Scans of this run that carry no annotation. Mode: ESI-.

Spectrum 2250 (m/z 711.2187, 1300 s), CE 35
**very strong (> 60 %)** 666.2462
**strong (25–60 %)** 665.2955 628.0076 369.6526
**medium (5–25 %)** 616.0935 613.4516 650.2130 341.9746 620.8940 503.0750 546.2458
**weak (≤ 5 %)** 682.8178

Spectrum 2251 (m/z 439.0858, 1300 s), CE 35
**very strong (> 60 %)** 421.1607
**strong (25–60 %)** 393.1558 160.9504 277.3283
**medium (5–25 %)** 348.3316 403.2799 179.0169 258.9949 392.2447 241.1493 370.8006 341.3193 272.1932 236.9309 378.9480 327.1816 301.0644 329.3446

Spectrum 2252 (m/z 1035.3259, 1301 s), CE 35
**very strong (> 60 %)** 923.9072

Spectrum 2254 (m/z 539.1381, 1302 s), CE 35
**very strong (> 60 %)** 503.2963
**strong (25–60 %)** 425.1379
**medium (5–25 %)** 340.9891 161.0246 442.9988 383.2392 179.0240 280.9064 221.1392 262.9728

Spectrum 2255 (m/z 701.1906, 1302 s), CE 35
**very strong (> 60 %)** 665.2298
**strong (25–60 %)** 587.2504 545.3431
**medium (5–25 %)** 425.0933 443.0366 502.9983 383.2805 341.1899 605.1120
**weak (≤ 5 %)** 586.6348

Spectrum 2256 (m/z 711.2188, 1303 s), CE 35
**very strong (> 60 %)** 666.0040
**strong (25–60 %)** 694.4797
**medium (5–25 %)** 370.3435 369.0003 599.4792 628.0483 311.7847 693.6420 471.4373 550.2342 619.0916 665.0037
**weak (≤ 5 %)** 581.0149

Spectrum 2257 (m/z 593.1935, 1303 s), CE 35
**very strong (> 60 %)** 503.1579
**strong (25–60 %)** 341.0026
**medium (5–25 %)** 425.1676 442.7505 179.0284 383.1663 473.1392
**weak (≤ 5 %)** 546.9785 280.9988 557.2141

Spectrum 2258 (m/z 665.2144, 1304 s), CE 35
**very strong (> 60 %)** 485.1866 341.1652 425.2758 442.8909
**strong (25–60 %)** 605.2789 397.0109 646.7858 587.1901 398.0429 383.3591 281.2610 409.0796
**medium (5–25 %)** 619.2574 628.7363 545.2692 502.8747 644.0408 407.1229

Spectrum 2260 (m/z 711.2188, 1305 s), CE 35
**very strong (> 60 %)** 665.1358
**medium (5–25 %)** 369.0885 503.0504 605.1559
**weak (≤ 5 %)** 666.0804 267.2690

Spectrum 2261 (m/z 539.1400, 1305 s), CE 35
**very strong (> 60 %)** 503.2682
**strong (25–60 %)** 425.0362
**medium (5–25 %)** 341.0745 383.2336 161.0596 443.0011 178.9189 221.1488
**weak (≤ 5 %)** 280.9478 263.0156

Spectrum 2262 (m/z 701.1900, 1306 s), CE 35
**very strong (> 60 %)** 665.2425
**strong (25–60 %)** 587.2636 545.3624
**medium (5–25 %)** 443.0468 502.8777 340.9660 605.1940 425.1186 383.1246
**weak (≤ 5 %)** 503.5411

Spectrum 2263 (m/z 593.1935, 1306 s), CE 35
**very strong (> 60 %)** 503.2065
**medium (5–25 %)** 340.9872 425.0271 443.0989 473.2128
**weak (≤ 5 %)** 484.9792 280.9464 505.0093

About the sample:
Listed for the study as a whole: food metagenome, blank sample
Acquired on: LTQ-FT (Thermo Fisher Scientific)
Sample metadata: organism: food metagenome; food: Pork sausage Vienna
Title: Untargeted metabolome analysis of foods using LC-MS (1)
